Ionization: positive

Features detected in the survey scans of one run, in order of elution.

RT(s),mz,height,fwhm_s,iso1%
979,610.044,1.0e2,3,-
979,609.029,9.5e1,5,-
979,1277.515,8.4e1,4,87
979,640.559,8.0e1,3,-
979,646.256,7.9e1,4,-
979,605.256,6.1e1,6,-
979,659.509,6.0e1,4,-
979,707.268,4.2e1,3,-
979,934.675,3.8e1,4,-
980,621.257,1.3e2,6,-
980,663.197,1.2e2,6,-
980,701.261,1.1e2,4,51
980,638.631,1.0e2,5,-
980,662.221,7.3e1,5,-
980,469.447,4.9e1,5,-
980,668.259,4.7e1,4,-
980,677.239,4.6e1,3,-
980,1264.517,4.1e1,2,-
980,744.546,3.9e1,5,-
980,920.663,1.4e2,7,-
980,705.262,9.4e1,5,-
980,629.567,7.1e1,4,-
980,651.262,5.7e1,4,-
980,483.380,5.5e1,3,-
980,969.606,5.5e1,5,-
980,568.450,5.1e1,5,-
980,682.593,5.0e1,4,-
981,573.461,1.3e2,3,-
981,569.570,7.7e1,3,-
981,652.653,7.7e1,2,-
981,584.601,5.1e1,5,-
981,186.982,4.9e1,11,-
981,595.580,1.3e2,22,-
981,633.589,9.3e1,4,-
981,470.457,8.6e1,12,-
981,486.494,4.2e1,4,-
981,349.283,4.2e1,7,-
982,380.319,8.6e1,22,-
982,559.470,7.8e1,4,-
982,568.459,7.6e1,7,-
982,597.605,6.3e1,6,-
982,946.590,4.9e1,4,-
982,947.531,4.1e1,4,-
982,487.374,1.0e2,15,-
982,925.607,8.2e1,7,-
982,931.519,7.7e1,4,78
982,515.416,7.6e1,6,-
982,435.358,7.4e1,2,-
982,291.252,5.8e1,13,-
982,338.338,4.7e1,14,-
983,410.346,1.5e2,52,-
983,628.553,1.3e2,4,-
983,881.591,1.2e2,8,64
983,624.627,9.3e1,4,-
983,514.425,7.2e1,10,-
983,472.366,5.6e1,7,-
983,897.568,4.6e1,3,-
983,365.285,4.6e1,10,-
983,695.575,3.8e1,4,-
983,644.587,1.5e2,18,-
983,658.495,1.3e2,7,-
983,585.470,1.2e2,5,-
983,638.637,1.2e2,23,-
983,676.645,1.1e2,3,-
983,589.528,1.1e2,6,-
983,543.434,1.0e2,12,-
983,557.447,9.8e1,8,-
983,459.348,9.6e1,7,-
983,453.396,8.5e1,6,-
983,625.527,8.2e1,5,-
983,682.603,6.5e1,6,-
983,460.378,6.3e1,6,-
983,457.340,5.3e1,6,-
983,533.360,5.0e1,4,-
983,839.555,4.3e1,5,-
984,556.447,1.5e2,6,-
984,644.592,1.3e2,14,-
984,438.382,1.3e2,8,-
984,658.606,1.2e2,8,48
984,495.459,9.7e1,9,-
984,422.363,8.2e1,19,-
984,649.633,8.1e1,6,-
984,486.382,6.4e1,5,-
984,706.674,6.3e1,6,-
984,671.586,6.3e1,6,-
984,371.278,6.0e1,4,-
984,419.333,5.7e1,5,-
984,554.428,5.1e1,5,-
984,677.659,5.1e1,8,-
984,392.307,5.1e1,15,-
984,369.317,4.1e1,9,-
984,535.484,1.5e2,21,-
984,424.363,1.3e2,4,-
984,600.532,1.3e2,6,-
984,621.593,1.2e2,11,-
984,635.604,1.0e2,11,-
984,423.350,9.9e1,8,-
984,555.555,9.3e1,5,-
984,698.601,9.3e1,5,-
984,435.364,7.1e1,3,-
984,448.369,7.0e1,4,-
984,456.440,6.5e1,16,-
984,720.698,6.0e1,5,-
984,434.363,5.7e1,22,-
984,730.684,5.1e1,9,-
984,703.660,4.1e1,3,-
985,672.616,1.1e2,16,-
985,545.464,9.3e1,9,-
985,502.422,8.0e1,10,-
985,964.598,7.7e1,4,-
985,677.638,7.3e1,4,-
985,411.348,7.2e1,23,-
985,853.539,6.2e1,6,-
985,846.629,6.1e1,5,-
985,673.610,5.8e1,5,-
985,556.577,5.7e1,3,-
985,313.228,4.8e1,5,-
985,837.566,1.4e2,8,55
985,539.517,1.4e2,17,-
985,526.515,1.3e2,4,-
985,612.524,1.2e2,4,-
985,517.425,1.1e2,10,-
985,623.595,1.1e2,8,-
985,503.420,9.3e1,3,-
985,477.406,8.6e1,9,-
985,627.538,8.5e1,5,-
985,794.543,8.3e1,3,-
985,703.517,7.3e1,10,-
985,724.617,6.5e1,6,-
985,704.673,6.5e1,10,-
985,460.365,6.1e1,9,-
985,433.342,5.6e1,11,-
985,729.567,4.8e1,5,-
985,759.564,4.0e1,2,-
986,626.530,1.1e2,5,-
986,633.587,1.0e2,4,-
986,654.576,9.5e1,12,-
986,475.388,9.0e1,12,-
986,462.390,8.9e1,21,-
986,730.447,8.8e1,5,-
986,489.407,8.2e1,4,-
986,102.091,4.7e1,12,-
986,572.428,1.3e2,4,-
986,531.441,1.2e2,6,-
986,664.648,1.2e2,25,-
986,631.570,9.7e1,5,-
986,613.514,9.6e1,4,-
986,569.569,9.0e1,4,-
986,694.640,8.3e1,5,-
986,668.579,8.1e1,2,-
986,690.673,7.3e1,6,-
986,718.685,7.1e1,6,-
986,625.616,6.4e1,5,-
986,570.582,5.6e1,15,-
986,791.575,4.9e1,11,-
986,402.289,4.6e1,3,-
987,624.621,1.2e2,9,-
987,598.507,1.2e2,2,-
987,547.486,1.0e2,5,-
987,366.312,9.4e1,17,-
987,802.599,8.1e1,14,-
987,483.456,7.8e1,8,-
987,675.633,6.6e1,10,-
987,751.518,6.5e1,5,-
987,809.520,6.5e1,5,53
987,446.345,6.0e1,6,-
987,660.483,5.2e1,15,-
987,395.337,4.0e1,9,-
987,650.626,1.5e2,4,-
987,584.498,1.4e2,11,-
987,609.587,1.2e2,6,-
987,585.484,1.0e2,6,-
987,688.641,9.8e1,13,-
987,459.343,9.7e1,15,-
987,516.433,9.0e1,6,-
987,461.375,8.1e1,5,-
987,377.291,7.9e1,7,-
987,583.471,6.3e1,5,-
987,393.313,6.1e1,13,-
987,927.226,4.7e1,8,-
987,499.503,4.7e1,3,-
988,504.441,1.1e2,9,-
988,477.397,9.8e1,5,-
988,146.983,9.2e1,89,-
988,555.441,8.5e1,16,-
988,435.355,8.1e1,13,-
988,794.554,7.9e1,7,-
988,661.617,7.5e1,10,-
988,429.308,7.1e1,14,-
988,426.393,6.5e1,4,-
988,707.472,5.2e1,7,-
988,103.958,5.1e1,71,-
988,420.353,5.0e1,6,-
988,670.576,1.4e2,9,-
988,648.617,1.4e2,3,64
988,491.415,1.1e2,9,-
988,645.588,8.7e1,3,-
988,473.360,8.6e1,6,-
988,716.687,4.6e1,5,-
988,731.593,4.1e1,3,-
989,749.517,1.4e2,6,-
989,652.653,8.6e1,6,-
989,439.382,8.1e1,9,-
989,724.631,6.7e1,6,-
989,500.407,5.6e1,5,-
989,711.588,5.5e1,8,-
989,409.350,5.3e1,14,-
989,924.245,4.9e1,2,-
989,389.279,4.7e1,10,-
989,571.457,1.2e2,6,-
989,599.507,1.1e2,9,-
989,502.413,9.1e1,5,-
989,540.422,7.1e1,11,-
989,767.490,4.4e1,4,-
989,766.493,3.9e1,5,-
990,586.512,1.4e2,7,-
990,705.500,1.3e2,8,-
990,467.415,1.1e2,10,-
990,635.603,1.1e2,3,-
990,513.510,6.5e1,20,-
990,394.340,6.1e1,8,-
990,514.521,5.1e1,8,-
990,732.707,4.0e1,8,-
990,603.539,1.3e2,27,-
990,598.500,1.0e2,4,-
990,499.388,9.2e1,19,-
990,924.235,6.3e1,5,-
990,433.337,6.2e1,8,-
990,371.275,5.9e1,5,-
990,409.342,4.7e1,5,-
990,336.292,4.7e1,10,-
990,405.314,4.1e1,6,-
991,714.561,1.1e2,4,-
991,515.415,9.1e1,14,-
991,555.554,8.4e1,13,-
991,690.651,8.2e1,3,58
991,726.603,7.5e1,4,-
991,397.330,7.1e1,14,-
991,422.357,7.0e1,7,-
991,637.627,6.9e1,5,-
991,681.560,6.1e1,3,-
991,625.503,6.1e1,5,-
991,795.544,4.5e1,3,-
991,528.535,4.4e1,15,-
991,442.346,4.2e1,5,-
991,661.471,1.2e2,7,-
991,735.440,9.9e1,5,45
991,647.596,9.8e1,2,-
991,599.494,9.5e1,4,-
991,696.617,8.7e1,3,-
991,668.592,8.7e1,5,-
991,425.366,8.5e1,17,-
991,475.385,7.6e1,9,-
991,457.344,7.0e1,11,-
991,688.489,6.8e1,4,-
991,747.557,6.1e1,16,-
991,702.681,6.0e1,5,-
991,697.569,5.3e1,4,-
991,419.328,4.9e1,6,-
992,549.488,1.5e2,6,-
992,642.568,1.2e2,4,-
992,721.481,7.3e1,6,-
992,716.536,5.9e1,4,-
992,381.310,5.6e1,6,-
992,397.336,5.5e1,3,-
992,355.288,5.0e1,11,-
992,686.525,4.7e1,4,-
992,407.327,4.3e1,6,-
992,577.533,1.3e2,10,-
992,616.446,8.4e1,17,-
992,513.399,8.3e1,4,-
992,556.568,6.6e1,11,-
992,541.537,6.0e1,4,-
992,718.688,5.7e1,11,-
992,497.377,4.3e1,7,-
992,102.073,4.2e1,4,-
992,876.648,4.1e1,4,-
993,489.376,1.3e2,5,-
993,465.403,1.0e2,6,-
993,423.344,1.0e2,4,-
993,704.669,6.9e1,5,-
993,422.366,5.9e1,4,-
993,486.385,5.8e1,4,-
993,663.453,5.7e1,7,-
993,706.691,5.4e1,9,-
993,639.638,5.0e1,7,-
993,444.336,5.0e1,7,-
993,389.277,4.9e1,13,-
993,355.295,4.8e1,8,-
993,500.509,4.0e1,4,-
993,920.684,3.9e1,4,-
993,492.443,1.4e2,18,-
993,614.169,1.4e2,9,-
993,531.447,1.2e2,3,-
993,575.517,9.8e1,4,-
993,533.471,9.7e1,3,-
993,668.580,9.2e1,10,-
993,686.637,7.7e1,22,-
993,474.388,7.0e1,6,-
993,354.283,6.6e1,12,-
993,662.479,6.0e1,3,-
993,352.300,4.7e1,10,-
994,556.446,1.5e2,13,-
994,658.608,1.0e2,13,-
994,479.412,1.0e2,5,-
994,448.369,7.2e1,7,-
994,716.669,6.1e1,6,-
994,671.513,6.0e1,4,-
994,625.186,1.4e2,9,-
994,609.596,1.1e2,7,-
994,583.476,8.1e1,3,-
994,597.597,7.6e1,12,-
994,702.173,7.5e1,4,-
994,527.528,6.3e1,9,-
994,627.185,5.5e1,8,-
994,553.423,4.9e1,5,-
994,685.177,4.4e1,3,-
994,683.182,4.4e1,3,-
994,182.191,3.5e1,3,-
995,451.382,9.7e1,10,-
995,688.641,8.1e1,6,-
995,730.689,4.1e1,5,-
995,655.210,3.6e1,5,-
995,617.456,1.4e2,4,-
995,509.466,1.1e2,5,-
995,626.182,1.1e2,9,160
995,698.593,9.0e1,7,-
995,515.408,8.6e1,3,-
995,501.398,8.5e1,25,-
995,623.500,7.5e1,4,-
995,573.503,7.3e1,7,-
995,666.552,6.9e1,4,-
995,615.163,6.9e1,8,-
995,793.559,6.2e1,6,-
995,651.501,5.9e1,6,-
996,629.536,1.1e2,5,-
996,582.474,8.9e1,11,-
996,685.560,8.8e1,7,-
996,583.585,8.4e1,18,-
996,655.549,7.8e1,7,-
996,338.340,4.6e1,4,-
996,589.402,3.9e1,5,-
996,658.497,1.3e2,8,-
996,624.622,1.2e2,3,-
996,633.581,1.1e2,7,-
996,607.273,9.5e1,8,-
996,649.625,7.8e1,9,-
996,377.291,6.8e1,7,-
996,542.548,6.6e1,7,-
996,471.362,6.0e1,4,-
996,833.614,3.9e1,4,-
997,642.555,1.2e2,9,-
997,495.447,1.2e2,8,-
997,488.399,8.8e1,15,-
997,415.292,7.0e1,11,-
997,790.579,5.9e1,6,-
997,570.592,4.5e1,7,-
997,102.094,3.9e1,10,-
998,626.541,1.4e2,6,-
998,505.434,1.1e2,11,-
998,569.572,9.0e1,15,-
998,514.420,6.5e1,11,-
998,457.339,5.6e1,4,-
998,688.522,4.9e1,4,-
998,442.344,4.6e1,8,-
998,600.523,1.3e2,3,-
998,567.551,1.3e2,12,-
998,635.596,1.2e2,5,-
998,533.467,1.1e2,17,-
998,517.430,1.0e2,3,-
998,491.413,1.0e2,3,-
998,690.657,9.2e1,8,-
998,712.600,8.6e1,3,-
998,556.554,6.7e1,5,-
998,500.407,6.6e1,6,-
998,619.427,6.0e1,4,-
999,615.504,1.5e2,7,-
999,436.376,1.3e2,7,-
999,437.371,9.5e1,10,-
999,678.647,9.2e1,3,-
999,625.627,6.3e1,7,-
999,481.431,1.3e2,33,-
999,664.654,1.1e2,8,-
999,561.502,1.0e2,4,-
999,647.608,9.0e1,4,-
999,682.601,7.8e1,7,-
999,666.665,7.4e1,6,-
999,313.234,6.2e1,10,-
999,460.372,6.0e1,15,-
999,291.251,5.5e1,8,-
999,433.341,4.7e1,3,-
999,382.326,4.1e1,8,-
999,409.348,3.8e1,4,-
1000,429.232,9.3e1,3,-
1000,637.621,8.6e1,6,-
1000,422.350,8.1e1,7,-
1000,645.592,7.5e1,6,-
1000,426.389,6.4e1,13,-
1000,471.357,6.3e1,9,-
1000,705.502,5.9e1,3,-
